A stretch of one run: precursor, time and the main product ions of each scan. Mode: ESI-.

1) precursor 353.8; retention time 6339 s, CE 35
m/z | 307.9
norm. int. | 100.0

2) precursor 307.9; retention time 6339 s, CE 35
m/z | 217.9 | 263.9
norm. int. | 4.9 | 100.0

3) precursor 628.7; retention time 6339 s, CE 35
m/z | 336.7 | 337.8 | 429.1 | 441.9 | 482.9 | 483.9 | 484.6 | 496.5 | 541.0 | 569.0 | 570.0 | 584.2 | 584.9 | 586.3 | 587.0 | 600.8 | 608.9 | 613.0
norm. int. | 9.8 | 8.9 | 16.8 | 21.5 | 28.5 | 50.9 | 100.0 | 7.4 | 15.4 | 8.3 | 7.2 | 8.4 | 30.0 | 79.3 | 31.3 | 7.7 | 14.7 | 12.5

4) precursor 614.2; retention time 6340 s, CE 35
m/z | 306.0 | 465.9 | 467.7 | 469.6 | 479.0 | 523.7 | 524.7 | 543.8 | 560.4 | 568.7 | 569.8 | 570.8 | 577.2 | 582.7 | 583.8 | 587.3 | 591.9 | 595.4
norm. int. | 18.5 | 10.7 | 15.9 | 58.5 | 11.7 | 100.0 | 77.5 | 32.1 | 23.7 | 42.9 | 55.3 | 32.7 | 18.1 | 29.3 | 14.7 | 42.6 | 56.8 | 50.5

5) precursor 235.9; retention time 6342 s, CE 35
m/z | 145.9 | 191.7
norm. int. | 100.0 | 8.4

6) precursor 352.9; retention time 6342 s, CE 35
m/z | 262.8 | 307.9 | 309.6
norm. int. | 4.6 | 100.0 | 4.0

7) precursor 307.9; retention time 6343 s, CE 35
m/z | 263.9
norm. int. | 100.0

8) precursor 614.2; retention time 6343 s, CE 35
m/z | 467.5 | 523.9 | 524.9 | 569.6 | 570.7 | 597.1 | 602.5 | 614.3
norm. int. | 63.8 | 100.0 | 42.4 | 48.8 | 28.6 | 69.8 | 66.7 | 15.9

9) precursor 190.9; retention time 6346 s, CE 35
m/z | 146.8
norm. int. | 100.0

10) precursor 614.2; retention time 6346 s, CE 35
m/z | 466.7 | 467.9 | 507.5 | 512.5 | 523.9 | 524.6 | 539.9 | 551.9 | 569.8 | 578.8 | 583.9 | 584.8 | 591.6 | 592.8 | 597.6
norm. int. | 7.9 | 11.6 | 11.7 | 16.5 | 48.9 | 5.8 | 8.3 | 15.6 | 100.0 | 17.4 | 16.7 | 11.7 | 30.3 | 13.9 | 4.6

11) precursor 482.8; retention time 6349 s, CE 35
m/z | 292.9 | 336.9 | 438.8
norm. int. | 4.6 | 100.0 | 5.5

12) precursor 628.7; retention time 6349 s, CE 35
m/z | 337.0 | 482.7 | 540.8 | 585.0
norm. int. | 35.7 | 100.0 | 5.8 | 4.3

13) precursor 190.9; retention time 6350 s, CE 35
m/z | 146.8
norm. int. | 100.0

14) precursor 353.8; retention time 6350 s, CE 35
m/z | 307.9 | 309.9
norm. int. | 100.0 | 4.6

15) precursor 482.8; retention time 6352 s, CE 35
m/z | 191.0 | 292.8 | 336.8
norm. int. | 4.3 | 4.1 | 100.0

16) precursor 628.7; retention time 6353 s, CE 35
m/z | 292.9 | 336.9 | 438.9 | 480.7 | 482.3 | 483.0 | 484.9
norm. int. | 5.3 | 75.6 | 4.1 | 22.9 | 92.7 | 100.0 | 7.8

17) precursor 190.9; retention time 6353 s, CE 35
m/z | 146.9
norm. int. | 100.0

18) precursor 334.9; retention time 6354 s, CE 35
m/z | 144.9 | 146.8 | 189.0 | 190.8 | 261.0 | 288.7 | 290.9
norm. int. | 8.0 | 9.7 | 66.7 | 34.1 | 6.4 | 5.6 | 100.0

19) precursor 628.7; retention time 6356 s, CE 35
m/z | 336.8 | 482.6 | 584.8
norm. int. | 28.2 | 100.0 | 5.7

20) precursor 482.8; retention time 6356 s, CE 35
m/z | 190.9 | 334.9 | 336.8 | 438.9
norm. int. | 8.7 | 4.1 | 100.0 | 4.0

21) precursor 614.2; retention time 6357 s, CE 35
m/z | 467.8 | 507.3 | 508.7 | 523.7 | 524.7 | 569.8 | 570.6 | 584.5 | 585.6 | 586.6 | 605.1
norm. int. | 8.3 | 19.0 | 18.4 | 80.8 | 25.8 | 100.0 | 29.8 | 21.3 | 25.0 | 4.5 | 9.8

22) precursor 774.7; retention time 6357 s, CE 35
m/z | 482.3 | 483.0 | 554.5 | 628.5 | 728.5 | 730.1 | 753.3 | 756.0 | 757.3
norm. int. | 24.6 | 14.3 | 5.4 | 100.0 | 4.7 | 13.1 | 10.5 | 8.5 | 11.5

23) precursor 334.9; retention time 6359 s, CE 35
m/z | 144.8 | 146.9 | 188.9 | 190.9 | 261.0 | 290.8 | 303.7
norm. int. | 8.3 | 12.4 | 78.6 | 68.9 | 4.9 | 100.0 | 4.6

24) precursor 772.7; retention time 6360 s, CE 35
m/z | 336.8 | 482.7 | 628.5 | 687.3 | 699.7 | 715.7 | 731.9 | 756.3
norm. int. | 45.4 | 44.4 | 100.0 | 5.1 | 11.2 | 6.0 | 6.5 | 7.8

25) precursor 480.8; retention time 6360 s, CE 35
m/z | 334.8 | 337.0 | 373.6 | 433.8 | 435.1 | 436.8 | 462.4
norm. int. | 100.0 | 20.8 | 5.7 | 4.1 | 4.8 | 20.8 | 4.7

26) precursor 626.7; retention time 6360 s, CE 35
m/z | 335.1 | 480.2 | 480.8 | 482.4 | 483.0 | 536.8 | 538.3 | 546.7 | 548.7 | 552.8 | 581.9 | 582.7 | 583.7 | 588.8 | 598.6 | 604.8 | 608.6 | 617.3
norm. int. | 11.4 | 15.3 | 100.0 | 13.6 | 9.6 | 6.3 | 7.7 | 4.4 | 17.2 | 17.5 | 14.2 | 8.1 | 9.1 | 9.1 | 8.7 | 50.0 | 4.4 | 14.9

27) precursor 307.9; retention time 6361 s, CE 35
m/z | 245.7 | 264.0
norm. int. | 5.1 | 100.0

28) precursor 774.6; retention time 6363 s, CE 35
m/z | 482.7 | 628.5 | 704.5 | 728.7 | 730.6 | 731.9 | 756.6
norm. int. | 47.0 | 100.0 | 4.0 | 22.4 | 11.0 | 8.6 | 17.6

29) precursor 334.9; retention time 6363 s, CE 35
m/z | 144.9 | 147.0 | 188.9 | 190.9 | 260.8 | 290.8
norm. int. | 20.1 | 9.2 | 80.4 | 58.2 | 16.6 | 100.0

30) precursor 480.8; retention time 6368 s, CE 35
m/z | 188.8 | 292.8 | 333.9 | 334.8 | 336.9 | 436.8 | 453.4 | 458.4 | 463.1 | 465.8
norm. int. | 4.0 | 4.4 | 4.9 | 100.0 | 83.3 | 25.5 | 8.3 | 10.4 | 6.5 | 18.9

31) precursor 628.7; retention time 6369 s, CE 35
m/z | 338.1 | 480.3 | 482.8 | 600.2
norm. int. | 16.0 | 25.2 | 100.0 | 82.4

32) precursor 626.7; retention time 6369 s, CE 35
m/z | 337.0 | 479.5 | 480.7 | 482.9 | 520.4 | 536.8 | 552.8 | 580.7 | 582.7 | 595.2 | 604.0
norm. int. | 8.2 | 6.4 | 100.0 | 10.2 | 4.1 | 7.5 | 15.5 | 4.1 | 9.6 | 5.9 | 9.3

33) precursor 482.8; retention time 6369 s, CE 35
m/z | 191.0 | 334.8 | 336.8 | 337.8 | 409.8 | 438.9 | 439.5 | 465.7 | 468.8
norm. int. | 12.2 | 4.7 | 47.1 | 100.0 | 18.0 | 14.6 | 7.4 | 12.3 | 4.5

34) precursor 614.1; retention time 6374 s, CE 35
m/z | 466.8 | 507.6 | 523.6 | 526.5 | 551.6 | 553.6 | 569.8 | 592.3
norm. int. | 36.3 | 59.4 | 17.9 | 35.5 | 14.1 | 23.8 | 11.6 | 100.0

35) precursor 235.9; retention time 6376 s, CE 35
m/z | 145.9 | 191.5
norm. int. | 100.0 | 10.5

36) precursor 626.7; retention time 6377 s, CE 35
m/z | 336.6 | 480.7 | 481.9 | 482.8 | 536.6 | 604.5 | 608.9
norm. int. | 10.3 | 100.0 | 6.2 | 18.7 | 4.5 | 13.0 | 11.5

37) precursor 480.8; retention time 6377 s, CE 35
m/z | 290.0 | 334.4 | 335.0 | 337.0 | 365.0 | 407.0 | 410.0 | 436.9 | 462.5
norm. int. | 8.5 | 53.8 | 100.0 | 40.0 | 6.0 | 27.7 | 13.9 | 46.1 | 19.0

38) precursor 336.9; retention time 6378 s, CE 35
m/z | 146.7 | 191.0 | 192.0 | 264.2 | 292.7 | 294.0
norm. int. | 6.1 | 23.3 | 58.8 | 4.2 | 31.9 | 100.0

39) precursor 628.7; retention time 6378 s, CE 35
m/z | 483.0 | 523.8
norm. int. | 54.1 | 100.0

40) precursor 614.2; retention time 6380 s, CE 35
m/z | 467.9 | 470.0 | 511.6 | 523.6 | 546.7 | 550.8 | 568.6 | 570.6 | 584.4 | 585.2 | 587.4 | 613.8
norm. int. | 37.1 | 12.4 | 85.9 | 71.9 | 15.3 | 16.2 | 74.2 | 100.0 | 10.5 | 46.3 | 11.7 | 47.1

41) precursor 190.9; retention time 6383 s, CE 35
m/z | 146.9
norm. int. | 100.0

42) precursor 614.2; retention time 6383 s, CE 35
m/z | 508.8 | 523.8 | 540.0 | 540.9 | 553.5 | 569.6
norm. int. | 19.7 | 47.4 | 100.0 | 26.2 | 51.3 | 56.5

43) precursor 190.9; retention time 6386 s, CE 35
m/z | 146.9
norm. int. | 100.0

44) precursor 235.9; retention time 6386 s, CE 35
m/z | 145.9
norm. int. | 100.0

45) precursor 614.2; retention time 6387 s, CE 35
m/z | 467.8 | 468.9 | 508.9 | 523.8 | 525.7 | 552.5 | 568.2 | 569.7 | 585.0 | 596.5 | 602.1 | 604.4
norm. int. | 58.5 | 18.5 | 6.4 | 100.0 | 12.0 | 5.8 | 34.4 | 74.2 | 18.1 | 9.1 | 9.9 | 47.5

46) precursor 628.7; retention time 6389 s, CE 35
m/z | 336.9 | 482.6
norm. int. | 20.2 | 100.0

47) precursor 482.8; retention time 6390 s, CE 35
m/z | 191.0 | 336.8
norm. int. | 5.3 | 100.0

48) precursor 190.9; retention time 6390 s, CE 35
m/z | 146.9
norm. int. | 100.0

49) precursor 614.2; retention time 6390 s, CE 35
m/z | 305.8 | 467.1 | 467.9 | 468.8 | 479.6 | 488.6 | 510.4 | 523.7 | 540.7 | 541.7 | 558.7 | 569.7 | 570.9 | 584.8 | 595.7 | 613.8
norm. int. | 37.2 | 9.2 | 8.1 | 29.6 | 55.0 | 18.6 | 18.9 | 52.4 | 47.3 | 21.5 | 21.4 | 100.0 | 38.6 | 48.3 | 6.9 | 9.6

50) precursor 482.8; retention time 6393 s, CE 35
m/z | 191.0 | 336.8
norm. int. | 4.3 | 100.0

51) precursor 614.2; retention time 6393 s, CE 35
m/z | 321.1 | 321.8 | 360.8 | 523.8 | 524.9 | 541.5 | 549.6 | 552.9 | 558.5 | 567.7 | 568.8 | 569.8 | 579.4 | 583.3 | 584.8 | 587.7 | 597.8 | 602.6
norm. int. | 11.6 | 9.2 | 9.6 | 100.0 | 28.8 | 9.2 | 10.3 | 11.5 | 16.6 | 10.2 | 13.7 | 94.1 | 60.5 | 39.9 | 11.0 | 17.4 | 18.5 | 42.7

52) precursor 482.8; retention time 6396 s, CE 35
m/z | 190.9 | 336.9
norm. int. | 4.0 | 100.0

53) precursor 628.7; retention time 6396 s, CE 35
m/z | 336.9 | 482.6
norm. int. | 23.4 | 100.0

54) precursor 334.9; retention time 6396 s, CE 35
m/z | 145.0 | 147.0 | 189.0 | 190.9 | 260.8 | 289.2 | 290.8
norm. int. | 9.7 | 11.6 | 70.6 | 59.3 | 7.7 | 4.5 | 100.0

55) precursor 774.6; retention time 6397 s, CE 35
m/z | 262.8 | 337.0 | 482.2 | 482.9 | 626.3 | 628.5 | 629.1 | 683.7 | 684.5 | 699.9 | 708.2 | 713.7
norm. int. | 5.6 | 13.2 | 11.5 | 21.9 | 4.6 | 100.0 | 6.7 | 5.7 | 4.7 | 6.9 | 8.2 | 5.4

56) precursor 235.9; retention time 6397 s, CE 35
m/z | 145.8 | 191.4 | 192.2
norm. int. | 100.0 | 7.6 | 4.1

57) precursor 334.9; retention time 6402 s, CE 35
m/z | 144.9 | 147.0 | 188.9 | 190.9 | 261.0 | 290.8
norm. int. | 8.3 | 9.2 | 97.5 | 60.2 | 7.5 | 100.0

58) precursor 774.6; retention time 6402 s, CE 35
m/z | 337.0 | 482.8 | 628.6 | 700.5 | 711.8 | 722.0 | 723.5 | 728.8 | 730.5 | 751.6 | 760.6 | 766.0
norm. int. | 6.6 | 28.3 | 100.0 | 5.7 | 5.4 | 6.4 | 6.0 | 10.9 | 5.4 | 6.9 | 6.4 | 5.0

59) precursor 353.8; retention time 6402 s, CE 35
m/z | 307.9
norm. int. | 100.0

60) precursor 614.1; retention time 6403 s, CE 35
m/z | 470.0 | 523.7 | 567.6 | 569.1 | 569.7 | 584.3 | 591.6
norm. int. | 13.9 | 13.9 | 12.2 | 100.0 | 97.1 | 47.5 | 11.3

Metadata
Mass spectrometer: LTQ-FT (Thermo Fisher Scientific)
Run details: blank injection
Dataset: LC-MS analysis of parsley
